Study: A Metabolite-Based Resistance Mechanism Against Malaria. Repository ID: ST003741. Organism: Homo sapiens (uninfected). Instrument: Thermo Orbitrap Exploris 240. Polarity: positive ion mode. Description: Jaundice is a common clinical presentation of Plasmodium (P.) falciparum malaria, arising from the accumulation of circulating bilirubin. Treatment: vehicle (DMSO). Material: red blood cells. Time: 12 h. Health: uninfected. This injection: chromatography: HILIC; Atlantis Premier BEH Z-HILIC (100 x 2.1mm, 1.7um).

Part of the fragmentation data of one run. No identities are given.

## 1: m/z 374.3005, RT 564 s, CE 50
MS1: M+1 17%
**abundant** 96.5206 130.3998 182.0504 197.1350 350.5672

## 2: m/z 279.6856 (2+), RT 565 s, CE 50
**abundant** 206.1517 279.6860
**less abundant** 60.0807 70.0650 84.0807 120.0805 183.1490 206.6529 240.1707 306.2173

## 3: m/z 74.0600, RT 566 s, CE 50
**abundant** 46.0650
**less abundant** 74.0601

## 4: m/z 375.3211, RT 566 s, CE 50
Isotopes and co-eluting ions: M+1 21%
**abundant** 75.8801 76.0009 154.1048 349.8211

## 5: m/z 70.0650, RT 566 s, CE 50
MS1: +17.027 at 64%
**abundant** 70.0650
**less abundant** 47.2998

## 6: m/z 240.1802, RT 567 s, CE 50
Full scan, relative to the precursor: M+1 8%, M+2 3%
**abundant** 63.0310 71.5538 144.2099 159.0736 201.6818

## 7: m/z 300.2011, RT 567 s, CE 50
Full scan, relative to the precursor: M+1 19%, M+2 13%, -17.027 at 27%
**abundant** 50.3975 87.2334 118.1140 150.4424 185.3194 264.5548 268.6527

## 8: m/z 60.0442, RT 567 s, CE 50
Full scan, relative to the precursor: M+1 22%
**abundant** 43.0178 60.0443
**low abundance** 42.0337

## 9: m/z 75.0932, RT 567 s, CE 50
**abundant** 44.6562 46.0650 46.2915 46.7343 47.0683 48.4774 63.7796

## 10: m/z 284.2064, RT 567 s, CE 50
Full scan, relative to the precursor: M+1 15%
**abundant** 51.2411 70.8148 121.1207 151.0246 175.1317

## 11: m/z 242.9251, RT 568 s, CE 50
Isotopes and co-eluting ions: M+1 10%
**abundant** 58.6439 68.7214 94.3822 124.1460 131.2379 206.7848

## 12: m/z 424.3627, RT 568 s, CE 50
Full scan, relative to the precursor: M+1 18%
**abundant** 76.0566 91.0890 243.1524

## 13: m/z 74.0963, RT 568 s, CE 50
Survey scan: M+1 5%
**abundant** 74.0964
**less abundant** 46.0650

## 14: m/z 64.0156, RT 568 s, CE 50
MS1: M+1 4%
**abundant** 50.3572

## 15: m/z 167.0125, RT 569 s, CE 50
**abundant** 70.0652 84.9599 93.0980

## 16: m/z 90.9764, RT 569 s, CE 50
**abundant** 44.9048 47.4077 58.8525 64.3743 73.9674

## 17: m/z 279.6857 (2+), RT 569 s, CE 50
**abundant** 206.1519 279.6861
**less abundant** 60.0807 70.0650 84.0807 120.0806 183.1489 306.2173
**low abundance** 67.0541 206.6537

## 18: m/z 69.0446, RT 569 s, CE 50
**abundant** 69.0445
**less abundant** 42.8874

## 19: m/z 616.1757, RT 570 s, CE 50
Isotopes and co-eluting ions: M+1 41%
**abundant** 497.1385 498.1456 557.1613 616.1771
**less abundant** 81.9917 95.0311 95.0736 259.2102

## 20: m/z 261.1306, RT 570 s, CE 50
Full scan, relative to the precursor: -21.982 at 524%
**abundant** 50.5263 72.9155 82.8536 261.1342

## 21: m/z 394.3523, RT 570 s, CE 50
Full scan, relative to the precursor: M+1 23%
**abundant** 53.7394 80.5406 95.1878 165.0298 270.8705

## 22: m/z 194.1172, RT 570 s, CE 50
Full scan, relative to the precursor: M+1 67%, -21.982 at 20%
**abundant** 58.0652 135.0437 194.1170
**less abundant** 107.0494 143.0514

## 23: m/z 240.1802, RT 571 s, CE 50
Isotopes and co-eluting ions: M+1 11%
**abundant** 88.0755 108.9910 118.1604 145.8964 152.1222 194.0706 214.0447

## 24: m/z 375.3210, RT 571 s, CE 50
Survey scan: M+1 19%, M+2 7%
**abundant** 60.0976 78.0807 82.3385 92.3578 141.1746

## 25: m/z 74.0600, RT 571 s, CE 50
**abundant** 46.0650
**less abundant** 74.0600

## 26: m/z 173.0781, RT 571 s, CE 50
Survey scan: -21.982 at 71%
**abundant** 43.8769 45.5391 54.6512 72.9699 117.9255 166.6037 173.0799

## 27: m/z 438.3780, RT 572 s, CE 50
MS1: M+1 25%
**abundant** 67.3303 89.0600 91.7536 145.9643 165.7858 274.4371 404.1402

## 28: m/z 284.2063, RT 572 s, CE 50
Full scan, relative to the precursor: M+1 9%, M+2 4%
**abundant** 70.8948 239.1053

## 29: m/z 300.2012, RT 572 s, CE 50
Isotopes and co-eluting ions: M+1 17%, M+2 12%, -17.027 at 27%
**abundant** 55.9353 58.9839 68.0252 77.8933 180.9155 225.0414 244.0542 261.3017 269.9815 286.7391

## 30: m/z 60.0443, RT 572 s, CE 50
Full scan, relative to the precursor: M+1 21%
**abundant** 43.0178 60.0443
**low abundance** 42.0338 51.7887

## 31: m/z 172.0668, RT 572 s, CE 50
**abundant** 45.0514 60.0567 67.0542 77.0275 124.9367

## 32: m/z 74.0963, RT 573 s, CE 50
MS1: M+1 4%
**abundant** 74.0964
**less abundant** 46.0651

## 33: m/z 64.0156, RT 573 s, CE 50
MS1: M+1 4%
**abundant** 44.5116

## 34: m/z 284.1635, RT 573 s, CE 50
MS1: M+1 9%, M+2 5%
**abundant** 239.1047 240.1092
**less abundant** 152.0387 213.7771

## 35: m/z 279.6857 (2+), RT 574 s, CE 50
**abundant** 206.1519 279.6862
**less abundant** 60.0808 70.0650 84.0808 120.0806 183.1486 306.2172
**low abundance** 67.0541 206.6537

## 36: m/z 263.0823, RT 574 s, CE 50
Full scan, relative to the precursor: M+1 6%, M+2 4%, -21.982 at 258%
**abundant** 53.7550 87.4578 240.2174 263.0840

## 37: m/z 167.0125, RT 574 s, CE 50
**abundant** 45.4815 67.1049 84.9598 132.2125

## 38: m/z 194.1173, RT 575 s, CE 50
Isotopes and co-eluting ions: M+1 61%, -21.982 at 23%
**abundant** 58.0651 135.0440 194.1174
**less abundant** 53.0432 107.0494

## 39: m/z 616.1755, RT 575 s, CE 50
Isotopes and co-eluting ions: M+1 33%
**abundant** 497.1423 498.1511 557.1630 616.1802
**less abundant** 118.8933 288.1945

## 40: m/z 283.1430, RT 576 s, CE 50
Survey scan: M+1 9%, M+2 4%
**abundant** 240.1095 241.1012
**less abundant** 64.9497 73.8965 161.0049 184.1373

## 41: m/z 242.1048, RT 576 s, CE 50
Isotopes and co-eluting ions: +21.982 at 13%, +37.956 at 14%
**abundant** 242.1050
**less abundant** 77.9591 88.0754 132.1223

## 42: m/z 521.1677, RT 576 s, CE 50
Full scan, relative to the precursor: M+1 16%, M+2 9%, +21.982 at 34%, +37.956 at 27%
**abundant** 283.0696
**less abundant** 261.0878
**low abundance** 71.9655 77.1073 228.9306 322.8810

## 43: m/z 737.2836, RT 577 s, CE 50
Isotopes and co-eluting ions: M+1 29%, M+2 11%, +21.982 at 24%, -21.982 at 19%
**abundant** 261.0878
**low abundance** 157.1337

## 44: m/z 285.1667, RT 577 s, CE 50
**abundant** 52.2235 52.4586 56.9485 64.8405 74.5629 241.1034

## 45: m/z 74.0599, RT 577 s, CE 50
**abundant** 46.0651
**less abundant** 74.0602

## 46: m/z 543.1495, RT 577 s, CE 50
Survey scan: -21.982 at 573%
**abundant** 283.0698
**less abundant** 100.8689 113.8525 261.0885 305.0174 327.3586

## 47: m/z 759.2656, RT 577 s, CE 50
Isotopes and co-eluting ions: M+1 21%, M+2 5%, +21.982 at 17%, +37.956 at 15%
**abundant** 283.0697
**less abundant** 261.0878

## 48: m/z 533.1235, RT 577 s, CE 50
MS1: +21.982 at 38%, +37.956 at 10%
**abundant** 295.0255
**low abundance** 234.9683 264.9794 293.0087 336.0524 533.1222

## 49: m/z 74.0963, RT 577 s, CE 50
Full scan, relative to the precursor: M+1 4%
**abundant** 74.0964
**less abundant** 46.0651

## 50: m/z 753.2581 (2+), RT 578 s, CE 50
**abundant** 277.0612
**less abundant** 515.1522
**low abundance** 277.1017 295.0642

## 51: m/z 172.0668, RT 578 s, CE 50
**abundant** 60.0565 77.0274
**less abundant** 67.0542 78.0366 156.9043 159.0978

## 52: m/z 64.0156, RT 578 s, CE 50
**abundant** 41.2037 44.5038 49.4671

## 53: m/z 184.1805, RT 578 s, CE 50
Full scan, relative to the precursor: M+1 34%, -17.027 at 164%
**abundant** 72.0517 72.0809 110.8974 113.1073 126.9885 139.1238 184.1820

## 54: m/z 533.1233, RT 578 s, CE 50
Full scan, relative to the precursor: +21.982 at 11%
**abundant** 297.0214
**less abundant** 295.0293 296.0238 338.0493
**low abundance** 266.9754 297.0660

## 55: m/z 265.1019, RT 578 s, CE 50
**abundant** 247.0919
**less abundant** 56.8949 82.0752 114.0719 161.7990 210.7700 224.8164

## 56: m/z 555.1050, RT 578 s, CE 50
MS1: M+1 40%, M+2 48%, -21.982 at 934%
**abundant** 317.0077
**less abundant** 91.4356 108.6321 127.3376 175.6457 228.4269 240.5238 258.9653

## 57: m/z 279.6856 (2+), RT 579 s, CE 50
**abundant** 84.0806 120.0807 183.1498 206.1519 279.6859
**less abundant** 60.0808 67.0542 70.0652 138.0913 306.2183

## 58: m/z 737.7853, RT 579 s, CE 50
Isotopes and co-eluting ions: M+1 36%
**abundant** 261.0877
**less abundant** 262.0904
**low abundance** 157.1333

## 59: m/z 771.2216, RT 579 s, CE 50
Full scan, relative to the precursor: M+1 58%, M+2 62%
**abundant** 295.0251
**less abundant** 533.1249
**low abundance** 264.9786 293.0099 336.0524

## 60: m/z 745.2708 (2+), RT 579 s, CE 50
**abundant** 261.0873 277.0623
**less abundant** 177.7670 178.2663 270.8317 306.1629 507.1706

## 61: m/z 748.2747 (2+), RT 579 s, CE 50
**abundant** 261.0879 283.0703
**less abundant** 199.4717 210.0073 228.4290 246.6054 326.4901 521.1711 1017.0714 1192.7262

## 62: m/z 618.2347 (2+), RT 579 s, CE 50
**abundant** 144.9111 180.7029 261.0875 374.5121 519.5603
**less abundant** 132.0014

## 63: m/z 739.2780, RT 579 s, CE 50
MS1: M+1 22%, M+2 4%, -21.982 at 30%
**abundant** 261.0879 262.0910 263.0840
**less abundant** 264.0883
**low abundance** 132.0661 157.1331 213.2578 398.0165

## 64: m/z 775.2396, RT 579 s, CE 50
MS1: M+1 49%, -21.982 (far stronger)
**abundant** 297.0219 299.0473
**less abundant** 115.0155 115.9789 201.2281 277.0559 298.0235 407.0244 537.1257

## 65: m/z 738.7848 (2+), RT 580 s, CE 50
**abundant** 261.0878 262.0909
**less abundant** 263.0843
**low abundance** 157.1336

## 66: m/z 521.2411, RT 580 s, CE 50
**abundant** 283.0691
**less abundant** 70.1075 85.7559 122.7283 140.1994 261.0900 283.1049
**low abundance** 124.5869

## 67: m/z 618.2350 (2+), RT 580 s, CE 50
**abundant** 261.0891 420.0125 501.1380 697.8020

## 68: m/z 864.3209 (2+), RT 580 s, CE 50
**abundant** 261.0878 277.0609
**less abundant** 212.2184 228.4206 277.0251 499.1859 630.0301 708.0698 821.3959 1018.4507

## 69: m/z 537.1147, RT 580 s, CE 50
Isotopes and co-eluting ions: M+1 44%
**abundant** 297.0204 299.0154
**less abundant** 227.9513 296.0233 298.0216
**low abundance** 341.0878 400.6851 459.7625

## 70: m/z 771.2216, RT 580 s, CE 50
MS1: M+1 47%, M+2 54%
**abundant** 295.0254 296.0241 534.1221
**less abundant** 337.0526 533.1237
**low abundance** 184.0057 294.0111 631.1683

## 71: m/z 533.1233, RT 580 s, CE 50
**abundant** 296.0242 297.0215 298.0219
**less abundant** 266.9740 339.0536
**low abundance** 169.0253 374.1334

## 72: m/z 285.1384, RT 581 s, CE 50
**abundant** 240.1080 241.1011
**less abundant** 71.8265 78.6707 227.4007 239.1067

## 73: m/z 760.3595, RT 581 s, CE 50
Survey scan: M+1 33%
**abundant** 239.1062 283.0693 284.0712
**less abundant** 261.0876 622.6411 758.1387

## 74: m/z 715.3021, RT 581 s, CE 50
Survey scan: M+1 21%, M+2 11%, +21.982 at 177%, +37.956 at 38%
**abundant** 239.1059 240.1101 241.1036
**less abundant** 242.1057 259.1453 518.1892 660.4503

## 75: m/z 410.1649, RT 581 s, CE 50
**abundant** 228.4140 239.1057
**less abundant** 107.9004 194.9565

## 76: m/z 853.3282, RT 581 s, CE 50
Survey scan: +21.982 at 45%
**abundant** 239.1064 277.0609
**less abundant** 131.1185 165.0859 515.1530 555.3420 635.7123

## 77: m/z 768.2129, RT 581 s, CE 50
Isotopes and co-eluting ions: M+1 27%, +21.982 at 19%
**abundant** 157.1335 262.0062 292.0274 293.0254 530.1252
**less abundant** 153.9301 338.6668 349.8599 405.6674

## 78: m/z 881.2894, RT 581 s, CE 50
**abundant** 93.7400 104.6824 122.9834 124.1692 168.6585 250.2482 323.0577 437.6011

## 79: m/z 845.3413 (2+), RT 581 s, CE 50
**abundant** 239.1056 261.0872
**less abundant** 240.6173 297.4662

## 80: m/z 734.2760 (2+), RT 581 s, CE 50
**abundant** 239.1064 277.0526 515.1516
**less abundant** 216.3557 318.0804 342.9815 512.8684 686.9763

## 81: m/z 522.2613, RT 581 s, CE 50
**abundant** 69.1690 198.8096 465.6422

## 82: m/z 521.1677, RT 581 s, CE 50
**abundant** 283.0699
**less abundant** 63.5795 82.2980 132.8699 183.1791 228.4254

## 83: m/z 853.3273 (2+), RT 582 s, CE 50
**abundant** 239.1058 277.0612
**less abundant** 156.4602 240.1093 279.0596 329.4906 480.2208 498.1518 557.1603 616.1739

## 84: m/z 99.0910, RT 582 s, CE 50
**abundant** 43.5473 44.8588 62.0764 63.4943 65.3365 91.7071 99.0917

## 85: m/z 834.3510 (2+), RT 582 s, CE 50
**abundant** 239.1060
**less abundant** 229.7631 621.4213 702.0898

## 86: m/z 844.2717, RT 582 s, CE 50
**abundant** 89.8235 112.0242 123.7800 124.4668 221.1596

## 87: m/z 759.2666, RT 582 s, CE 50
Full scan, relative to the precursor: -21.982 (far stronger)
**abundant** 283.0696
**less abundant** 239.1061 261.0871
**low abundance** 141.9611 283.1107 309.7500 482.9565 521.1564

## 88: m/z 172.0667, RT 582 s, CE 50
**abundant** 60.0566 77.0273
**less abundant** 117.0402 126.1013 159.0766

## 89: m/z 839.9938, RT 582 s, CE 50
**abundant** 109.6309 112.0345 202.3205 252.4096 621.8539

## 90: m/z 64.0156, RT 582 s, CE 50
**abundant** 56.5284 59.2412

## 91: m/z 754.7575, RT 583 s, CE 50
**abundant** 277.0610 278.0643 279.0596
**less abundant** 84.9720 122.9130 362.3933 475.5529 516.1547 541.0386

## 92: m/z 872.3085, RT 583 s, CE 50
**abundant** 277.0625
**less abundant** 130.9232 506.1548 523.3510

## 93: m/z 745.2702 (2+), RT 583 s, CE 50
**abundant** 261.0880 277.0618
**less abundant** 181.5739 527.0694

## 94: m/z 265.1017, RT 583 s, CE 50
**abundant** 247.0917
**less abundant** 114.0720 228.4222
**low abundance** 69.1014 73.4691

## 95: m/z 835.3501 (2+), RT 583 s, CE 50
**abundant** 239.1060
**less abundant** 240.1087

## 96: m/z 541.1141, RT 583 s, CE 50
**abundant** 303.0157
**less abundant** 69.9781 128.0944 272.9715 301.0191 374.6703 399.1350 541.1165

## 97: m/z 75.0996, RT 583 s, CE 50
**abundant** 75.0995
**less abundant** 46.0651

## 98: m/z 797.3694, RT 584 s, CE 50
**abundant** 94.4930 247.2082 299.7958 343.4673 350.0737

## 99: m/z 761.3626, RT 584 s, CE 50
**abundant** 239.1077 283.0708 284.0748 289.0295 523.0908
**less abundant** 220.1053

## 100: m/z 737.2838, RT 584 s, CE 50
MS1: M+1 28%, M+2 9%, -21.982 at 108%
**abundant** 261.0877
**low abundance** 157.1333
